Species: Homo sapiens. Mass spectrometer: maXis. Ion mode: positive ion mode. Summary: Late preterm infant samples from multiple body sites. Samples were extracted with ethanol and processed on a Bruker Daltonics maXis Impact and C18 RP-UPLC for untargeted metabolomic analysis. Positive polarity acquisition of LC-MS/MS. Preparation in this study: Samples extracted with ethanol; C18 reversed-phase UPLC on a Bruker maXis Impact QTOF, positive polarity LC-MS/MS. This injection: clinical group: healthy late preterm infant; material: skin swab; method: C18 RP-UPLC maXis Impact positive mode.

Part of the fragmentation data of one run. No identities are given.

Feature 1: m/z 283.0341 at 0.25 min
127.040/0.27; 143.020/0.71; 155.020/0.38; 161.030/0.61; 173.030/1.00;
177.010/0.26; 185.029/0.51; 192.057/0.43; 203.039/0.39; 221.051/0.30

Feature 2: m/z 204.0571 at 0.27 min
85.028/0.06; 101.009/0.07; 102.091/0.15; 119.020/0.09; 137.029/0.04;
144.103/1.00; 145.106/0.08; 161.029/0.08; 173.029/0.05; 202.182/0.04

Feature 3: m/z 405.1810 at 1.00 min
143.107/0.08; 181.055/0.19; 199.065/0.47; 200.066/0.06; 217.076/1.00;
227.061/0.10; 235.086/0.39; 245.070/0.88; 246.075/0.10; 263.082/0.45

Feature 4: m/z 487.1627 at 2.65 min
209.079/0.30; 210.084/0.06; 226.027/0.02; 241.142/0.02; 301.074/1.00;
302.078/0.15; 303.074/0.05

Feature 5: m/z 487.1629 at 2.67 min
209.078/0.40; 241.141/0.05; 273.069/0.03; 281.135/0.05; 301.073/1.00;
302.075/0.12; 303.064/0.05

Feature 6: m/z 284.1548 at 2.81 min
167.073/0.15; 173.054/0.07; 195.098/0.06; 215.060/0.08; 233.069/0.06;
247.145/0.07; 265.141/1.00; 266.145/0.11; 282.138/0.12; 284.152/0.42

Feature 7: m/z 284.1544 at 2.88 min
151.038/0.06; 161.099/0.07; 165.089/0.05; 265.142/1.00; 266.144/0.08;
282.140/0.08; 284.155/0.28

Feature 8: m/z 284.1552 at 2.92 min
139.076/0.13; 149.058/0.12; 215.057/0.10; 265.141/1.00; 266.144/0.21;
282.137/0.15; 284.152/0.50

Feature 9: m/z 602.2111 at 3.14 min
187.074/0.03; 219.102/0.03; 233.116/0.02; 249.113/1.00; 250.116/0.18;
251.124/0.03; 267.123/0.02; 495.151/0.05; 521.687/0.02; 602.212/0.04

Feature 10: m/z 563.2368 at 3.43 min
245.070/0.13; 263.080/0.19; 267.157/0.13; 285.133/0.04; 301.096/0.38;
302.098/0.04; 319.107/1.00; 320.110/0.12; 321.128/0.05; 563.235/0.06

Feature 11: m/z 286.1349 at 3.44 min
111.081/0.50; 125.058/1.00; 137.059/0.32; 151.074/0.86; 160.072/0.32;
209.118/0.55; 229.148/0.32; 257.093/0.27; 286.133/0.41

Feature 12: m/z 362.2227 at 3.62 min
89.057/0.21; 133.085/0.21; 137.056/0.20; 167.070/0.32; 233.091/0.44;
245.073/0.25; 263.079/0.15; 345.146/0.16; 345.179/1.00; 346.184/0.22

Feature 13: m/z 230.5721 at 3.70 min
95.049/0.10; 105.033/1.00; 106.037/0.09; 149.059/0.49; 160.992/0.17;
179.002/0.43; 197.012/0.70; 198.016/0.08; 215.023/0.99; 216.027/0.10

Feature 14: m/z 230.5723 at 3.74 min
95.048/0.09; 105.033/1.00; 106.037/0.11; 149.059/0.64; 150.063/0.09;
160.992/0.16; 179.002/0.38; 197.013/0.55; 198.017/0.08; 215.023/0.88

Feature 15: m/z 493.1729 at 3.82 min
151.040/0.37; 215.021/0.25; 233.076/0.34; 263.080/0.39; 267.054/0.35;
283.058/0.24; 283.086/0.22; 285.065/0.50; 301.096/1.00; 303.028/0.28

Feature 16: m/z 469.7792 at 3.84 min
133.086/0.70; 177.112/0.41; 221.137/0.27; 233.077/0.34; 247.088/0.30;
261.112/0.35; 263.128/0.30; 467.199/0.34; 467.262/1.00; 468.257/0.37

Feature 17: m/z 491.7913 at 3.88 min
89.060/0.54; 133.086/1.00; 144.076/0.26; 177.111/0.28; 233.075/0.34;
281.136/0.32; 281.171/0.24; 285.066/0.20; 301.094/0.58; 319.106/0.25

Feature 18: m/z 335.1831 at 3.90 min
105.034/0.02; 119.088/0.02; 181.051/0.05; 197.015/0.05; 207.055/0.02;
215.022/0.07; 221.080/0.02; 317.173/0.02; 333.162/0.05; 335.185/1.00

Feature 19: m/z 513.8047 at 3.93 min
89.059/0.40; 109.099/0.21; 133.085/0.39; 135.116/0.25; 137.096/0.20;
144.079/0.28; 177.113/0.46; 193.159/0.32; 233.081/0.27; 305.136/1.00

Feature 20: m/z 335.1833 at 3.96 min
137.059/0.06; 197.013/0.12; 215.024/0.10; 235.094/0.06; 259.082/0.06;
317.174/0.05; 333.174/0.08; 335.183/1.00

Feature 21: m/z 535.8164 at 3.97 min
89.059/0.45; 102.068/0.31; 133.086/1.00; 144.077/0.24; 177.112/0.54;
277.104/0.29; 325.124/0.23; 333.063/0.54; 335.185/0.26; 533.266/0.25

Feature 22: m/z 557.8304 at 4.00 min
89.060/0.22; 102.068/0.18; 133.086/1.00; 144.077/0.30; 166.091/0.34;
177.113/0.30; 181.048/0.18; 221.140/0.22; 233.080/0.21; 277.099/0.22

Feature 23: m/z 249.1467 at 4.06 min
105.034/0.07; 133.028/0.23; 145.028/0.16; 161.024/0.40; 162.026/0.07;
189.018/1.00; 190.023/0.11; 191.025/0.04; 207.029/0.09; 208.032/0.03

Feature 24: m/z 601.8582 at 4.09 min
89.060/0.50; 102.069/0.19; 124.081/0.39; 133.086/1.00; 146.095/0.19;
155.100/0.31; 166.091/0.20; 177.113/0.37; 181.050/0.15; 221.138/0.19

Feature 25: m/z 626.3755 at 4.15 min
89.059/0.03; 133.085/0.05; 177.114/0.03; 476.996/0.03; 477.993/0.03;
541.008/0.09; 559.023/0.03; 622.032/0.03; 623.031/1.00; 624.034/0.23

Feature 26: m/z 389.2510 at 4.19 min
101.060/0.03; 125.095/0.07; 171.104/0.03; 189.113/0.02; 203.096/0.02;
217.083/0.04; 227.130/0.08; 245.139/0.04; 259.079/0.03; 389.251/1.00

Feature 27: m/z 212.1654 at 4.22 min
77.037/0.05; 95.048/0.15; 105.034/1.00; 106.036/0.15; 121.100/0.04;
149.060/0.63; 150.063/0.13; 203.093/0.05

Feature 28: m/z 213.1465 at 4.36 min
77.039/0.10; 95.046/0.08; 105.034/1.00; 106.037/0.08; 149.059/0.53;
150.060/0.07; 155.079/0.05; 166.122/0.05

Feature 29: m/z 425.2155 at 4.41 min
189.076/0.06; 189.114/0.08; 199.103/0.05; 209.077/0.10; 227.128/0.06;
269.174/0.05; 273.107/0.07; 423.198/0.12; 423.237/0.13; 425.215/1.00

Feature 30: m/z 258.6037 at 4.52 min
105.033/1.00; 106.036/0.14; 160.991/0.06; 163.075/0.36; 164.078/0.06;
179.001/0.31; 197.012/0.54; 211.029/0.07; 215.023/0.84; 216.027/0.06

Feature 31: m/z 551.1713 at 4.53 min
179.001/0.12; 197.012/0.28; 215.023/0.41; 261.111/0.13; 295.086/0.55;
313.052/0.19; 313.096/0.85; 331.063/1.00; 332.069/0.15; 333.060/0.29

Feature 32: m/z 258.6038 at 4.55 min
95.048/0.05; 105.033/1.00; 106.037/0.11; 160.992/0.11; 163.075/0.37;
164.080/0.07; 179.002/0.27; 197.012/0.40; 198.017/0.05; 215.023/0.59

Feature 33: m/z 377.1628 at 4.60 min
105.033/0.18; 179.002/0.20; 197.013/0.35; 197.084/0.26; 206.088/0.09;
209.071/0.09; 215.024/0.55; 258.102/1.00; 295.086/0.41; 313.097/0.21

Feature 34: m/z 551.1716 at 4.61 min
179.003/0.13; 197.013/0.27; 215.024/0.48; 295.086/0.73; 313.056/0.16;
313.096/0.78; 314.101/0.15; 331.062/1.00; 332.065/0.13; 333.059/0.33

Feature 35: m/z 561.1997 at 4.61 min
197.013/0.19; 215.023/0.29; 261.110/0.15; 295.088/0.35; 313.096/0.54;
314.099/0.10; 323.081/1.00; 324.085/0.17; 341.092/0.74; 342.093/0.10

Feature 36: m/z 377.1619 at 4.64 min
105.032/0.15; 160.992/0.14; 191.060/0.11; 197.013/0.38; 197.085/0.11;
206.089/0.13; 215.024/0.61; 258.102/1.00; 295.087/0.41; 313.095/0.27

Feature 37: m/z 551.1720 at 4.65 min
163.075/0.19; 179.001/0.20; 197.013/0.40; 215.024/0.49; 261.109/0.53;
295.087/0.80; 313.097/1.00; 331.062/0.94; 333.061/0.39; 549.301/0.22

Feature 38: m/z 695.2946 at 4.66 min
249.064/0.04; 301.095/0.06; 353.231/0.05; 365.195/0.05; 367.208/0.06;
369.196/0.12; 387.207/0.31; 388.213/0.04; 457.175/1.00; 458.177/0.23

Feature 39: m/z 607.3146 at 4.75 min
247.082/0.11; 261.113/0.11; 287.119/0.09; 351.189/0.11; 367.209/0.09;
369.197/0.64; 370.195/0.09; 387.208/1.00; 388.212/0.21; 607.310/0.17

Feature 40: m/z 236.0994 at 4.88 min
105.033/1.00; 131.003/0.14; 153.023/0.21; 163.075/0.18; 171.034/0.35;
189.045/0.62; 199.065/0.14; 207.056/0.25; 209.049/0.23; 227.059/0.80

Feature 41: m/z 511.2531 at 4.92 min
125.094/0.05; 184.073/0.05; 223.130/0.05; 261.110/0.09; 267.121/0.21;
323.149/0.09; 477.212/0.06; 509.235/0.10; 509.277/0.23; 511.252/1.00

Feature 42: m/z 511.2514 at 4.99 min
125.089/0.06; 139.078/0.06; 184.074/0.16; 233.082/0.05; 261.110/0.10;
267.121/0.10; 285.104/0.05; 509.271/0.19; 511.252/1.00

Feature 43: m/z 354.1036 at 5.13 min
129.070/0.21; 149.097/0.27; 267.122/0.39; 351.217/0.23; 352.222/0.23;
354.104/1.00

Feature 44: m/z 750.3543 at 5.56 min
195.118/0.17; 235.149/0.22; 253.159/0.62; 313.181/0.50; 314.184/0.16;
373.201/0.21; 409.163/0.37; 575.249/0.23; 635.267/0.45; 695.289/1.00

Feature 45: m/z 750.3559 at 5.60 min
195.119/0.19; 253.162/0.63; 313.181/0.56; 314.186/0.17; 409.163/0.39;
433.222/0.17; 493.241/0.18; 575.243/0.19; 635.268/0.42; 695.287/1.00

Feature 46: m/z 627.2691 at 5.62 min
213.113/0.15; 227.128/0.36; 263.082/0.24; 439.163/0.44; 453.182/0.31;
457.176/0.40; 471.193/0.15; 624.032/0.64; 625.333/0.18; 627.270/1.00

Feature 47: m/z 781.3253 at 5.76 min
279.175/0.07; 280.178/0.06; 437.197/0.20; 438.197/0.07; 602.272/0.05;
661.283/0.21; 721.306/0.39; 722.310/0.18; 779.427/0.07; 781.326/1.00

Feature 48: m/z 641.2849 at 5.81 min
227.128/0.54; 228.131/0.11; 263.082/0.20; 415.164/0.15; 453.181/0.75;
454.187/0.18; 471.192/0.33; 472.192/0.09; 639.335/0.11; 641.283/1.00

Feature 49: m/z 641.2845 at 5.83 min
227.128/0.63; 245.072/0.11; 263.080/0.19; 335.218/0.26; 415.165/0.19;
453.179/0.65; 454.191/0.16; 471.191/0.40; 639.326/0.16; 641.284/1.00

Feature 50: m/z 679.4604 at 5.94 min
184.071/0.02; 335.218/0.05; 365.194/0.03; 365.231/0.06; 367.212/0.10;
369.194/0.03; 381.135/0.05; 677.346/0.04; 677.429/0.06; 679.459/1.00

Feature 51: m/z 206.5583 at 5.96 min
56.966/0.07; 95.049/0.23; 105.034/1.00; 117.000/0.07; 150.985/0.15;
160.993/0.26; 168.995/0.15; 179.001/0.57; 197.013/0.96; 198.016/0.08

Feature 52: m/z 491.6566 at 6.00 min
105.033/0.29; 149.060/0.53; 215.023/0.08; 285.066/0.08; 334.097/1.00;
335.100/0.13; 371.081/0.12; 389.091/0.09; 475.107/0.29; 476.111/0.08

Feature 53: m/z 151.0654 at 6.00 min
77.038/0.19; 78.042/0.02; 95.049/0.28; 96.052/0.03; 105.035/1.00;
106.038/0.15; 149.060/0.16

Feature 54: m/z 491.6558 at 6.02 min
105.033/0.33; 149.060/0.58; 215.024/0.11; 285.066/0.08; 334.097/1.00;
335.099/0.12; 371.081/0.13; 389.092/0.09; 475.108/0.30; 476.112/0.09

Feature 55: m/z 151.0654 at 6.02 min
77.038/0.18; 95.049/0.27; 96.052/0.04; 105.035/1.00; 106.038/0.15;
149.060/0.16

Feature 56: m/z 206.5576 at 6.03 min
77.039/0.17; 95.047/0.11; 105.033/0.75; 106.035/0.07; 150.984/0.26;
160.991/0.35; 168.997/0.14; 179.002/0.59; 197.012/1.00

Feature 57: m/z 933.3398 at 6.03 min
469.049/0.08; 619.225/1.00; 620.228/0.36; 621.228/0.11; 622.227/0.02;
637.238/0.10; 638.238/0.03

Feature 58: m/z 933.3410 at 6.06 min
373.227/0.08; 469.048/0.08; 619.225/1.00; 620.229/0.33; 621.227/0.10;
621.371/0.03; 637.235/0.09; 669.330/0.10; 670.334/0.04; 671.478/0.05

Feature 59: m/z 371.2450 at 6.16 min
97.102/0.11; 105.033/0.18; 107.084/0.09; 125.095/0.13; 149.060/1.00;
189.111/0.07; 227.063/0.06; 245.073/0.12; 263.076/0.07; 371.243/0.15

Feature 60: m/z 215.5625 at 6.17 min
77.038/0.05; 95.047/0.10; 105.035/0.73; 117.002/0.06; 147.986/0.09;
160.992/0.32; 179.003/0.57; 197.013/1.00; 198.015/0.08

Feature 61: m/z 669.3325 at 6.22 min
233.079/0.07; 337.106/1.00; 338.110/0.21; 339.253/0.07; 355.217/0.12;
371.211/0.11; 373.228/0.73; 374.231/0.15; 391.236/0.19; 669.332/0.15

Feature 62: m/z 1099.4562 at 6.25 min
443.263/0.02; 503.279/0.02; 859.360/0.02; 919.383/0.02; 979.413/0.04;
980.415/0.02; 1039.442/0.13; 1040.440/0.06; 1041.453/0.04; 1099.460/1.00

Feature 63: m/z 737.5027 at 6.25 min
337.099/0.03; 391.173/0.02; 423.272/0.03; 427.202/0.04; 445.215/0.04;
674.295/0.02; 734.316/0.06; 735.333/0.04; 735.457/0.03; 737.504/1.00

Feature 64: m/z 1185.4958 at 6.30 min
504.283/0.02; 624.322/0.01; 1005.421/0.01; 1065.461/0.04; 1066.458/0.01;
1125.478/0.16; 1126.477/0.07; 1127.483/0.03; 1128.522/0.01; 1185.494/1.00

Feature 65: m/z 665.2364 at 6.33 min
335.222/0.03; 337.106/0.75; 337.236/0.03; 338.109/0.13; 351.122/1.00;
352.125/0.22; 353.126/0.04; 369.196/0.03; 371.209/0.03; 373.228/0.03

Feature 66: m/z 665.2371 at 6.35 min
337.106/0.69; 337.237/0.03; 338.108/0.14; 339.110/0.02; 351.122/1.00;
352.124/0.22; 353.128/0.03; 371.213/0.03; 373.228/0.02

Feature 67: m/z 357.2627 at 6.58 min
95.049/0.03; 105.001/0.03; 105.033/0.99; 163.076/1.00; 164.079/0.07;
357.262/0.42

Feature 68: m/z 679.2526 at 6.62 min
335.222/0.05; 337.106/1.00; 338.109/0.18; 339.113/0.04; 365.138/0.58;
366.140/0.14; 676.400/0.04; 676.907/0.03; 677.405/0.03

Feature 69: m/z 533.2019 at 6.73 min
105.033/0.89; 163.076/1.00; 301.110/0.33; 362.129/0.95; 381.103/0.16;
399.113/0.59; 400.117/0.14; 503.139/1.00; 504.143/0.29; 521.150/0.35

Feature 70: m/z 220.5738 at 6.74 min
95.050/0.11; 105.034/0.65; 106.047/0.05; 117.001/0.06; 150.985/0.16;
160.991/0.13; 168.994/0.08; 179.002/0.29; 197.013/0.55; 215.024/1.00

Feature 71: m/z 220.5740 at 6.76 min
56.967/0.07; 77.039/0.15; 95.050/0.09; 105.034/0.76; 150.984/0.17;
160.992/0.17; 179.001/0.35; 197.013/0.65; 212.987/0.05; 215.023/1.00

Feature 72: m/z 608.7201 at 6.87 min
89.061/0.32; 133.088/0.55; 144.080/0.25; 166.093/0.24; 177.116/0.32;
247.209/0.35; 291.241/0.23; 451.238/0.26; 605.433/1.00; 606.437/0.54

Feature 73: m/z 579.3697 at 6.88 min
89.060/0.50; 121.067/0.44; 133.088/1.00; 144.079/0.37; 177.115/0.66;
247.210/0.65; 291.238/0.35; 407.214/0.38; 451.237/0.42; 495.263/0.33

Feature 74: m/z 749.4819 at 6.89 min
89.062/0.04; 133.090/0.11; 144.082/0.04; 166.096/0.04; 177.119/0.08;
247.215/0.08; 291.243/0.07; 746.464/0.07; 746.969/0.07; 749.472/1.00

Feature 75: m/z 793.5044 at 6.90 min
89.062/0.05; 133.090/0.10; 144.082/0.05; 177.119/0.06; 247.215/0.07;
291.243/0.05; 790.491/0.06; 791.003/0.07; 791.516/0.05; 793.499/1.00

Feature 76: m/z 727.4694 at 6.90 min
89.062/0.36; 133.090/1.00; 144.083/0.29; 177.119/0.55; 247.215/0.62;
291.242/0.44; 451.248/0.27; 724.450/0.60; 724.953/0.55; 725.460/0.29

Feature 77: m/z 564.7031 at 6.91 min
89.062/0.14; 133.091/0.24; 144.082/0.11; 177.119/0.16; 247.214/0.19;
451.244/0.13; 561.416/1.00; 561.506/0.41; 562.421/0.51; 562.508/0.32

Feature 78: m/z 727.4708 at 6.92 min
89.062/0.05; 133.091/0.11; 144.083/0.04; 177.119/0.05; 247.216/0.06;
291.244/0.05; 724.453/0.08; 724.958/0.06; 725.464/0.03; 727.462/1.00

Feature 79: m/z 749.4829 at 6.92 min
89.063/0.04; 133.091/0.10; 144.083/0.04; 177.119/0.06; 247.215/0.06;
291.244/0.05; 746.466/0.07; 746.971/0.06; 747.483/0.03; 749.476/1.00

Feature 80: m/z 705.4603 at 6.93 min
133.091/0.02; 163.083/0.02; 365.151/1.00; 366.155/0.19

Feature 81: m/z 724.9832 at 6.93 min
89.062/0.45; 121.069/0.25; 133.091/1.00; 144.083/0.38; 166.097/0.37;
177.119/0.52; 247.216/0.68; 291.243/0.48; 365.152/0.29; 407.218/0.24

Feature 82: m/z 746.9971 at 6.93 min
89.063/0.47; 121.070/0.22; 133.091/1.00; 144.082/0.28; 166.097/0.35;
177.120/0.53; 247.216/0.59; 291.245/0.56; 407.217/0.19; 451.246/0.22

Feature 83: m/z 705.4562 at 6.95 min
133.091/0.05; 163.083/0.03; 177.120/0.02; 247.217/0.03; 291.245/0.03;
365.152/1.00; 366.155/0.18; 702.439/0.04; 702.943/0.04; 705.451/0.65

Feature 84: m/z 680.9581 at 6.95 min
89.063/0.37; 121.070/0.24; 133.092/0.82; 144.083/0.28; 177.120/0.43;
247.217/0.58; 291.245/0.45; 337.120/0.32; 365.152/1.00; 451.251/0.26

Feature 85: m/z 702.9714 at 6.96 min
89.063/0.07; 133.092/0.17; 144.083/0.05; 163.082/0.05; 177.120/0.08;
247.218/0.11; 291.245/0.10; 365.153/1.00; 366.156/0.09; 451.250/0.05

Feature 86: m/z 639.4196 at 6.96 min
89.063/0.37; 121.070/0.27; 133.092/0.69; 177.121/0.37; 247.217/0.53;
291.245/0.34; 451.252/0.26; 636.399/1.00; 636.902/0.58; 637.401/0.36

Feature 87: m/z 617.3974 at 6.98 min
89.062/0.03; 133.091/0.06; 177.120/0.03; 247.217/0.05; 291.245/0.03;
540.025/0.06; 614.384/0.10; 614.885/0.05; 615.385/0.03; 617.393/1.00

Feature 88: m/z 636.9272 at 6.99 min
89.063/0.47; 121.070/0.39; 133.091/1.00; 144.082/0.36; 166.098/0.38;
177.120/0.44; 247.216/0.63; 291.244/0.42; 407.222/0.29; 451.249/0.39

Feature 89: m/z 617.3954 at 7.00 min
89.062/0.03; 133.090/0.06; 177.120/0.03; 247.216/0.05; 319.237/0.14;
540.027/0.08; 614.382/0.08; 614.884/0.06; 615.385/0.03; 617.392/1.00

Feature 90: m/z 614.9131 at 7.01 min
89.062/0.23; 121.069/0.18; 133.091/0.45; 144.084/0.16; 165.098/0.14;
177.120/0.19; 247.216/0.28; 291.245/0.22; 319.237/1.00; 451.248/0.15

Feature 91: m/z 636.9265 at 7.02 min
89.062/0.46; 121.069/0.41; 133.091/1.00; 144.083/0.27; 166.097/0.46;
177.119/0.56; 247.216/0.77; 291.244/0.50; 337.119/0.39; 633.440/0.34

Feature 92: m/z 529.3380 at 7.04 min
89.062/0.05; 121.069/0.08; 133.090/0.05; 177.120/0.04; 247.216/0.04;
451.247/0.04; 526.328/0.15; 526.833/0.11; 527.332/0.07; 529.337/1.00

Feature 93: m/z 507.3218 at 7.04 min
121.069/0.05; 133.093/0.06; 177.119/0.04; 291.243/0.04; 407.219/0.04;
495.275/0.03; 504.315/0.09; 504.816/0.10; 505.314/0.15; 507.322/1.00

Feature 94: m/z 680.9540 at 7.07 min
89.062/0.45; 133.091/1.00; 166.097/0.35; 177.120/0.54; 247.216/0.75;
291.243/0.67; 337.118/0.50; 365.148/0.91; 677.467/0.49; 678.474/0.36

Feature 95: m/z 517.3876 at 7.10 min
89.063/0.02; 121.069/0.01; 133.090/0.01; 177.119/0.02; 227.132/0.01;
247.215/0.01; 495.271/0.01; 515.334/0.02; 515.380/0.01; 517.388/1.00

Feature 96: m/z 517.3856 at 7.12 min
89.062/0.02; 133.090/0.03; 144.082/0.01; 177.117/0.01; 227.135/0.01;
247.215/0.02; 407.221/0.01; 515.320/0.02; 515.375/0.02; 517.389/1.00

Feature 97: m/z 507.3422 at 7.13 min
89.063/0.02; 121.069/0.01; 133.091/0.03; 155.076/0.01; 251.089/0.01;
421.232/0.01; 504.318/0.02; 504.816/0.02; 505.316/0.02; 507.344/1.00

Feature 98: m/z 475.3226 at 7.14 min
89.062/0.02; 133.091/0.02; 405.176/0.02; 472.315/0.08; 472.817/0.05;
473.361/1.00; 475.322/0.32

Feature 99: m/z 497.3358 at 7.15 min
89.062/0.05; 121.067/0.03; 133.090/0.11; 241.225/0.06; 472.314/0.02;
494.326/0.11; 494.584/0.03; 494.830/0.07; 495.321/0.07; 497.336/1.00

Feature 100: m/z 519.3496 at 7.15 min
89.062/0.04; 133.091/0.04; 177.117/0.03; 494.332/0.02; 516.338/0.08;
516.838/0.05; 517.388/1.00; 519.348/0.97

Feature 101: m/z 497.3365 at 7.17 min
85.104/0.02; 133.090/0.06; 144.083/0.02; 177.117/0.03; 241.226/0.04;
494.326/0.15; 494.585/0.02; 494.830/0.09; 495.327/0.05; 497.335/1.00

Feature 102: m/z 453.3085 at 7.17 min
89.062/0.03; 133.091/0.03; 241.224/0.03; 277.104/0.03; 321.144/0.03;
371.224/0.03; 450.300/0.29; 450.799/0.18; 451.298/0.08; 453.309/1.00

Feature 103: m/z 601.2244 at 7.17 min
133.090/0.03; 233.087/0.18; 234.089/0.03; 261.121/0.01; 381.107/0.19;
382.111/0.04; 479.184/0.09; 480.188/0.02; 599.382/0.02; 601.223/1.00

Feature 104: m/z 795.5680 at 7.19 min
133.090/0.01; 792.620/0.01; 793.551/0.02; 795.568/1.00

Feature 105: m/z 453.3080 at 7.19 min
102.069/0.03; 133.090/0.09; 177.117/0.03; 251.090/0.05; 277.110/0.03;
428.284/0.03; 450.299/0.33; 450.800/0.25; 451.299/0.10; 453.308/1.00

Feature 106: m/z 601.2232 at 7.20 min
133.090/0.03; 177.120/0.01; 233.086/0.14; 234.091/0.02; 381.107/0.19;
382.110/0.04; 479.183/0.13; 480.186/0.05; 599.371/0.02; 601.223/1.00

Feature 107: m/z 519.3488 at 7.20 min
89.062/0.02; 133.091/0.07; 177.119/0.03; 251.091/0.02; 516.340/0.10;
516.841/0.08; 517.387/0.86; 519.349/1.00

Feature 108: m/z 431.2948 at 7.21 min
89.061/0.04; 133.091/0.04; 251.088/0.03; 371.189/0.03; 406.270/0.03;
406.772/0.04; 428.286/0.31; 428.785/0.20; 429.332/1.00; 431.294/0.34

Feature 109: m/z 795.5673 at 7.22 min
133.090/0.01; 793.551/0.01; 795.567/1.00

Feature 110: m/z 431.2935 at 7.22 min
133.089/0.06; 207.059/0.04; 251.087/0.03; 277.112/0.03; 303.119/0.03;
406.273/0.04; 428.285/0.20; 428.786/0.24; 429.331/1.00; 431.294/0.35

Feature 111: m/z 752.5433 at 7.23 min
749.526/0.03; 752.544/1.00

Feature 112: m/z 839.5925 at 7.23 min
133.090/0.01; 837.581/0.01; 839.595/1.00

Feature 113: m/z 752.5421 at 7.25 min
749.525/0.01; 752.542/1.00

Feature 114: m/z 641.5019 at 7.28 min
85.104/0.07; 89.062/0.47; 117.094/0.05; 133.090/1.00; 134.091/0.08;
177.119/0.39; 178.119/0.05; 221.145/0.08; 639.425/0.33; 639.902/0.05

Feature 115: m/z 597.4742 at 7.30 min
85.103/0.15; 89.061/0.45; 113.136/0.06; 133.090/1.00; 177.118/0.35;
221.146/0.11; 233.087/0.12; 381.108/0.13; 415.264/0.08; 595.400/0.32

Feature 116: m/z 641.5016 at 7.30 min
85.105/0.09; 89.062/0.51; 117.095/0.10; 133.089/1.00; 134.094/0.09;
177.117/0.42; 178.121/0.07; 183.217/0.06; 221.146/0.12; 639.425/0.22

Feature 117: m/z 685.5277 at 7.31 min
89.062/0.47; 117.094/0.10; 133.090/1.00; 177.117/0.33; 183.218/0.10;
221.146/0.08; 315.305/0.07; 355.293/0.10; 682.917/0.08; 683.449/0.22

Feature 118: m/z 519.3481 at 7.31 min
516.339/0.04; 516.839/0.02; 517.386/1.00; 519.348/0.34
